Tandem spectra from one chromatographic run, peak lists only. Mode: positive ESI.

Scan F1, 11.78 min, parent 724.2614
strong (>30%): 184.0724 683.2325 685.2283
medium (5-30%): 101.0711 146.9808 313.2761 333.0262 359.0428 541.4197 667.2026 668.2052 669.2000 684.2391 686.2327 724.2571
weak (<5%): 335.0382 381.0758 415.1053

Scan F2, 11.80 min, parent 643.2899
strong (>30%): 643.2939
medium (5-30%): 87.0432 120.8431 121.0132 166.1228 171.0030 175.0579 188.0352 189.1286 191.0694 408.3233 473.6699 536.9315 567.2523 640.9180
weak (<5%): 120.9805 397.1774 623.3230

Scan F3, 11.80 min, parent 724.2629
strong (>30%): 184.0737 683.2265 684.2330 685.2339
medium (5-30%): 101.0735 146.9833 244.9607 313.2726 399.0768 415.1060 416.1081 518.6855 542.4259 667.2042 668.1949 686.2428 721.4534 724.2584

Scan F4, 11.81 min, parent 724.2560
strong (>30%): 184.0725 683.2367
medium (5-30%): 86.0974 124.9974 185.0720 240.0908 413.9951 433.1277 541.4187 627.5814 669.1932 683.8475 684.2313 685.2303 686.4407 687.2297 706.4938 724.2575

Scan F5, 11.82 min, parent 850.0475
strong (>30%): 184.0719 185.0660 807.9887 850.0433
medium (5-30%): 185.0396 195.0430 228.9130 254.9774 257.1416 265.1842 339.9448 431.9529 665.5205 675.9963 689.0663 786.9869 808.9973 846.6034

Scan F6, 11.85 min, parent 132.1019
strong (>30%): 78.9984 86.0942 88.0045 97.0103 109.0191 111.0191 112.0217 121.0219 121.9677 132.0982
medium (5-30%): 98.0106 99.0191 100.0134 106.0133 110.0210 116.9700 120.0251

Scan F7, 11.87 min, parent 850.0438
strong (>30%): 667.5279 808.0059 850.0502
medium (5-30%): 176.9900 184.0720 253.1844 339.9465 394.2947 541.4447 543.9631 585.9873 649.5255 653.9426 668.5378 669.9230 672.8788 686.9430 808.9855

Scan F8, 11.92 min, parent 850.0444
strong (>30%): 184.0720 807.9990
medium (5-30%): 186.0354 299.2565 302.0574 305.9859 357.9515 543.9564 611.2736 649.5248 650.5194 651.5192 667.2352 667.5151 668.5468 809.0307 847.5540 850.0507

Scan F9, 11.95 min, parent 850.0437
strong (>30%): 184.0712 667.5370 808.0001 850.0468
medium (5-30%): 120.0859 171.9950 191.8987 305.9802 313.0404 352.2795 414.2912 465.2802 541.0366 557.0370 649.5137 668.5380 675.9887 809.0128

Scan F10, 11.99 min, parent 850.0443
strong (>30%): 184.0739 808.0060 850.0480
medium (5-30%): 184.0510 213.1849 234.9607 305.9742 314.0601 362.2165 543.9586 563.9709 649.5306 667.5471 675.9875 691.6320 809.0051 846.5825 847.2159

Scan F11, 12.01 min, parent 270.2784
strong (>30%): 270.2820
medium (5-30%): 127.1124 145.0797 173.1310 181.0313 268.2655

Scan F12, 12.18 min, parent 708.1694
strong (>30%): 313.2741 371.0990 571.4705 708.1700
medium (5-30%): 87.0455 184.0717 223.0674 225.0448 226.0481 285.0145 285.2486 299.0587 300.0610 357.0715 450.2991 572.4777 691.6044 706.4670

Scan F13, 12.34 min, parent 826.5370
strong (>30%): 184.0723 305.9818 643.4677 767.4666 826.5426
medium (5-30%): 131.0824 146.9795 303.9867 306.2762 473.8271 513.2299 522.4629 551.2323 621.4947 625.5171 644.4711 768.4646 824.5776

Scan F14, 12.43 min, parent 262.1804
strong (>30%): 262.1774
medium (5-30%): 132.9881 136.0883 153.9892 171.1136 189.0882 204.1107 204.7937 207.1209 217.1559 220.1211 233.8964 238.8780 245.2318

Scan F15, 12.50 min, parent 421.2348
strong (>30%): 421.2341
medium (5-30%): 97.0672 127.1481 146.9843 153.0167 153.0523 183.1224 197.0620 221.0490 239.9715 255.1362 281.2374 292.7738 321.1425 387.1940 387.3358 419.2437 419.3583

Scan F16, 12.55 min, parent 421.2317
strong (>30%): 421.2350
medium (5-30%): 82.9453 87.0979 113.0665 123.0443 146.9812 184.0734 231.1025 361.1646 419.2925
weak (<5%): 83.0849 101.0705 144.9949 167.0332 185.0221 217.0300 223.1218 407.3441

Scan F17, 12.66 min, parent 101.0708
strong (>30%): 101.0709
weak (<5%): 89.0028 98.0055

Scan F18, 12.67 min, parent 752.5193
strong (>30%): 184.0735 752.5209
medium (5-30%): 146.9824 185.0762 547.4708 569.4454 570.4600 693.4476 694.4521
weak (<5%): 86.0967 124.9998 158.9983 164.9883 419.2001 548.4877 695.4468 750.4988 750.5492

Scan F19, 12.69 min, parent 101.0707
strong (>30%): 101.0709
medium (5-30%): 98.0086

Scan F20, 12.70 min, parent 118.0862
strong (>30%): 118.0853
medium (5-30%): 116.9735 117.9574
weak (<5%): 117.9349 117.9831 118.1209

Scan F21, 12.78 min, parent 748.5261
strong (>30%): 146.9793 184.0714 361.2711 388.2610 547.4676 569.4548 607.5151 693.4386 748.5350
medium (5-30%): 86.0976 95.0824 117.0677 145.0978 237.2181 361.2122 362.2760 389.2692 484.2917

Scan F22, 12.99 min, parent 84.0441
strong (>30%): 84.0446
medium (5-30%): 83.0572 84.0825

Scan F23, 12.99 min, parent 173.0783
strong (>30%): 173.0785
medium (5-30%): 111.1150 113.0689 133.9356 151.9245 158.9924

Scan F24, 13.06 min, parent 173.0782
strong (>30%): 173.0782
medium (5-30%): 131.0698 133.9260 151.9434 169.9529

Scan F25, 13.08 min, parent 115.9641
strong (>30%): 74.9368 91.9664 98.0545 115.9622

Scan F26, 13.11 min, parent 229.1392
strong (>30%): 229.1395
medium (5-30%): 119.9721 130.0762 143.9918 145.9563 153.0935 159.1180 163.0033 163.9633 165.9676 181.9583 183.9715 184.8832 186.1090 186.9842 188.0840 189.1101 212.1267

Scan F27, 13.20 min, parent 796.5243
strong (>30%): 753.4802 792.4868 793.4884 796.5287
medium (5-30%): 145.9969 164.0101 167.9818 226.0198 249.2233 398.2839 433.3385 651.5469 652.5370 655.5045 656.5271 754.4718 794.5062 794.5751

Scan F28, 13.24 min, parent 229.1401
strong (>30%): 229.1402
medium (5-30%): 104.9518 128.1049 133.0852 148.0928 149.0743 163.9673 165.0617 181.9781 186.9708 187.9797 200.9738 203.1171 204.9895 211.1258 212.1564
weak (<5%): 190.0985 191.0221

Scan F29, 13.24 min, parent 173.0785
strong (>30%): 173.0786
medium (5-30%): 114.0911 133.9310 169.9506

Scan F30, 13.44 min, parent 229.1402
strong (>30%): 229.1404
medium (5-30%): 95.0879 97.0566 119.9755 128.9648 130.9662 144.9960 145.9500 151.9782 163.9581 165.9576 168.0718 168.1063 169.9839 172.0830 198.9712 211.1288 217.0332

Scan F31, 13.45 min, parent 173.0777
strong (>30%): 173.0784
medium (5-30%): 113.0969 114.0936 128.1081 149.9411 169.9478

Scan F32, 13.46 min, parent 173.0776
strong (>30%): 173.0775
medium (5-30%): 87.0417 132.9884 133.9337 136.0481 151.9414 157.0677

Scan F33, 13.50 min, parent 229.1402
strong (>30%): 229.1419
medium (5-30%): 118.9696 119.9755 130.0648 141.9883 147.9428 148.0848 150.0594 153.1379 157.1206 163.9688 165.9610 181.9752 186.9842 188.9808 206.0172 211.1322

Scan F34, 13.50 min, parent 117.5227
strong (>30%): 94.9424

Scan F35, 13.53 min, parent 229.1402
strong (>30%): 229.1396
medium (5-30%): 101.9634 119.9761 120.9774 154.0567 163.9696 167.0593 171.9884 186.9798 202.0754 206.9870 207.0173 211.1222
weak (<5%): 155.9929 181.9787 184.1661 200.0491 212.8119

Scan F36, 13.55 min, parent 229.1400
strong (>30%): 229.1399
medium (5-30%): 163.9685 213.1271
weak (<5%): 121.9734 122.9751 145.9511 148.0830 154.0528 157.1257 167.0646 169.0690 170.1903 173.1189 184.8884 198.7813 211.1245

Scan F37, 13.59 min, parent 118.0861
strong (>30%): 118.0856
weak (<5%): 76.9300

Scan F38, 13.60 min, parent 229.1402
strong (>30%): 229.1364
medium (5-30%): 78.0992 95.0857 119.9745 120.9792 130.0856 142.9904 148.0932 163.9671 164.9601 168.1704 171.0739 181.9743 186.9801 187.9799 211.1254 212.1243 213.1235

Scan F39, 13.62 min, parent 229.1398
strong (>30%): 229.1404
medium (5-30%): 119.9737 148.0884 154.0354 163.9620 165.9672 167.0606 171.9314 181.9746 182.9788 187.9828 211.1269 212.1179 213.1226
weak (<5%): 129.9696 154.0484 210.8831 212.0942

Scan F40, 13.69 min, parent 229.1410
strong (>30%): 229.1421
medium (5-30%): 86.9383 104.0452 119.9752 129.9699 133.9753 145.9567 147.9555 149.0749 151.0712 155.9688 163.0964 164.9665 181.9797 186.9851 211.1233 227.2185
weak (<5%): 126.0351

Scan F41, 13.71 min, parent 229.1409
strong (>30%): 229.1420
medium (5-30%): 82.9455 142.9892 143.9923 145.9523 146.9537 148.0892 149.0696 152.9767 163.9514 175.1506 181.0755 181.9703 183.9730 187.9816 194.1644 211.1277 212.1341

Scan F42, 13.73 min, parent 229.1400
strong (>30%): 229.1423
medium (5-30%): 82.9427 111.1425 119.9766 142.9835 145.0805 148.0844 159.0930 182.9796 187.9476 187.9763 189.1096 198.1158 201.0957 201.9075 210.1874 211.1278 213.1126

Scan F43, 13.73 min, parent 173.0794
strong (>30%): 173.0785
medium (5-30%): 87.0444 113.0767 132.0770 140.0299 149.9393 151.9403 153.9389

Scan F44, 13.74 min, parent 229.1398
strong (>30%): 229.1422
medium (5-30%): 80.9477 82.9456 119.9741 128.9601 145.9261 148.0823 167.0594 181.9767 188.9761 189.1160 211.1284 213.0942
weak (<5%): 143.0819 145.9481 163.9635 200.9753 204.9964

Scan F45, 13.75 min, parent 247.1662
strong (>30%): 124.0865 247.1693
medium (5-30%): 79.0557 148.0868 149.0886 171.1166 181.9758 199.9886
weak (<5%): 125.0845 188.9666 189.1008 189.1196 192.1439 207.1239 222.9820 223.0050

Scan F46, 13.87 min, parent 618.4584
strong (>30%): 80.9481 560.5024 561.5076 618.4576
medium (5-30%): 82.9439 101.0710 560.3993 562.5071
weak (<5%): 99.0383 125.0236 132.9928 329.9444 369.2380 374.2455 521.9246 563.5215 615.4106 616.5746

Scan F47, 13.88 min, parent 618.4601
strong (>30%): 560.5024 618.4608
medium (5-30%): 80.9468 561.5047
weak (<5%): 82.9438 163.1472 195.1004 200.1217 211.0999 261.1721 264.1866 359.0275 423.2061 562.5074 573.3721 611.6010 615.5815 615.9772

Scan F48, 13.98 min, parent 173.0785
strong (>30%): 173.0775
medium (5-30%): 128.1060 131.9267 149.9359 158.0710 167.9512

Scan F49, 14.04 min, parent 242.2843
strong (>30%): 242.2817
medium (5-30%): 81.0461 133.9724 137.0941 176.0049 181.9416 188.0038 196.9630 201.1129 201.9830
weak (<5%): 126.0904 185.0395 219.9275

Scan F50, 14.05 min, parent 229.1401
strong (>30%): 229.1392
medium (5-30%): 121.9732 142.9872 145.9504 147.9512 163.9656 165.9629 186.9759 189.1117 211.1238
weak (<5%): 116.9474 143.9957 168.0661 173.0996 181.9744 187.1190 188.0589 213.1436

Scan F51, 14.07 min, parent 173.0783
strong (>30%): 173.0777
medium (5-30%): 131.9286 135.9683 148.9725
weak (<5%): 149.9372 151.9457

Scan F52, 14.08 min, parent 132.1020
strong (>30%): 86.0982 88.0042 97.0115 111.0202 120.0248 121.9678
medium (5-30%): 78.9915 89.0046 100.0158 100.0309 106.0118 108.8692 109.0085 112.0212 130.1540

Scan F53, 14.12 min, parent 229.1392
strong (>30%): 229.1394
medium (5-30%): 80.9488 82.0620 119.9744 121.9746 145.9548 148.0866 151.1524 163.9655 169.0601 169.1885 186.9783 188.0976 189.1233 203.0582 204.9944 211.1252
weak (<5%): 146.0945

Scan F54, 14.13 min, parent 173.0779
strong (>30%): 173.0773
medium (5-30%): 87.0425 133.9236 145.0768

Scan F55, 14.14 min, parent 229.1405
strong (>30%): 163.9675 229.1412
medium (5-30%): 80.9459 140.8262 145.9276 145.9524 148.0835 153.1374 164.9673 167.0644 181.9770 183.1790 188.9472 188.9797 193.1156 198.0970 205.9890 211.1268

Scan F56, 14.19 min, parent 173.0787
strong (>30%): 173.0772
medium (5-30%): 101.0776 131.0773 133.9314 151.9378

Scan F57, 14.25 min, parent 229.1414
strong (>30%): 229.1430
medium (5-30%): 145.9488 163.9666 181.9772 182.9821 186.9843 211.1256 212.1276
weak (<5%): 82.9431 118.9645 119.9515 135.9709 146.9666 149.0678 165.9630 183.9649 204.9900 224.9957

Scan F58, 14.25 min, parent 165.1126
strong (>30%): 124.0909 165.1160
medium (5-30%): 82.0641 82.9427 83.0622 126.9604

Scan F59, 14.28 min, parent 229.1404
strong (>30%): 229.1411
medium (5-30%): 145.9545 163.9671 165.9594 171.0971 181.9768 186.9815 211.1275 212.1287
weak (<5%): 119.9743 121.9751 148.0792 153.1343 168.9649 188.9730 189.0928 201.0171 202.8471

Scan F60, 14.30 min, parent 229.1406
strong (>30%): 229.1412
medium (5-30%): 181.9738 183.9714 186.9800 188.9788 211.1234 213.1037
weak (<5%): 120.9757 130.0813 142.9866 145.9661 147.0370 147.0904 148.1029 169.0763 187.1006 189.1097 204.9959

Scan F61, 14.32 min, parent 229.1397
strong (>30%): 229.1390
medium (5-30%): 118.9695 163.9633 168.1006 181.9558 186.9784 205.9955 211.1260
weak (<5%): 94.9455 114.0330 116.9540 119.9766 130.0921 142.9894 143.0870 146.9564 181.9762 184.1361

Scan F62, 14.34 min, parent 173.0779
strong (>30%): 173.0804
medium (5-30%): 87.0442 151.9367

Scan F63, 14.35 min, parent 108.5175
strong (>30%): 98.9529

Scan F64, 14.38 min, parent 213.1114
strong (>30%): 130.0862 213.1121
medium (5-30%): 84.0824 95.0870 131.0303 131.0853 170.1919 172.0859 172.9568 179.1020
weak (<5%): 132.1115

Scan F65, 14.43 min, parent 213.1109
strong (>30%): 130.0860 213.1129
medium (5-30%): 148.1793 166.0416 206.9210
weak (<5%): 83.0869 84.0794 129.0443 131.0913 153.9328 156.1351 170.1947 171.1901 173.0870 195.0890 197.1102

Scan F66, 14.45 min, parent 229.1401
strong (>30%): 229.1405
medium (5-30%): 80.9494 115.9636 117.9770 120.9660 121.9719 132.9596 145.9565 165.9656 181.9723 189.1129 211.1233 212.0709
weak (<5%): 92.9786 129.9691 148.0903 212.1255 213.1932

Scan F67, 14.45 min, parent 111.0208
strong (>30%): 87.0034 88.0042 96.0115 97.0109 106.0169 107.0132 109.0201
medium (5-30%): 98.1288 100.0105

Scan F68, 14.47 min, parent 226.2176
strong (>30%): 117.9815 161.9713 179.9792 184.9853 226.2154
medium (5-30%): 82.9434 90.9790 116.9722 119.9771 125.0780 140.9961 141.9897 143.9596 150.0850 170.9660 184.0223 184.1567 184.2082

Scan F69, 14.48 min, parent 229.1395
strong (>30%): 229.1392
medium (5-30%): 82.9424 122.0690 139.9914 140.1476 144.0799 145.0455 148.0907 161.1109 163.9651 169.9838 170.9573 181.9759 184.8919 186.9828 189.1135 204.9823 211.1193

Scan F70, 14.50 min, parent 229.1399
strong (>30%): 211.1279 229.1385
medium (5-30%): 101.9629 118.9657 119.9753 121.9713 122.0547 124.0869 139.1103 145.9586 146.0673 148.0945 149.0930 155.9468 163.9649 181.9720 188.9778 189.1114

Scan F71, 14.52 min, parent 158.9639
strong (>30%): 90.9767
medium (5-30%): 118.9482 132.9894 135.9816 141.0456

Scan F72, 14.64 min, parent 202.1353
strong (>30%): 120.0573 202.1359
medium (5-30%): 121.0749 122.0549 146.0944 150.9750 155.9731 162.1003 177.9836
weak (<5%): 80.0095 121.0597 121.9953 123.0569 123.1144 132.9511 177.9521 178.9574 185.1024

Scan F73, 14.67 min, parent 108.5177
strong (>30%): 80.9324 87.0025 95.0115 98.0108 106.0143 106.8988

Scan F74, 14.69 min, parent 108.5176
strong (>30%): 78.9983 79.9390 85.0080 87.0037 96.0107 97.0123 98.0144 98.9504 106.0166
medium (5-30%): 77.9973 87.9996 89.9047

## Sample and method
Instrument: maXis
Sample: run type: pooled QC
Dataset: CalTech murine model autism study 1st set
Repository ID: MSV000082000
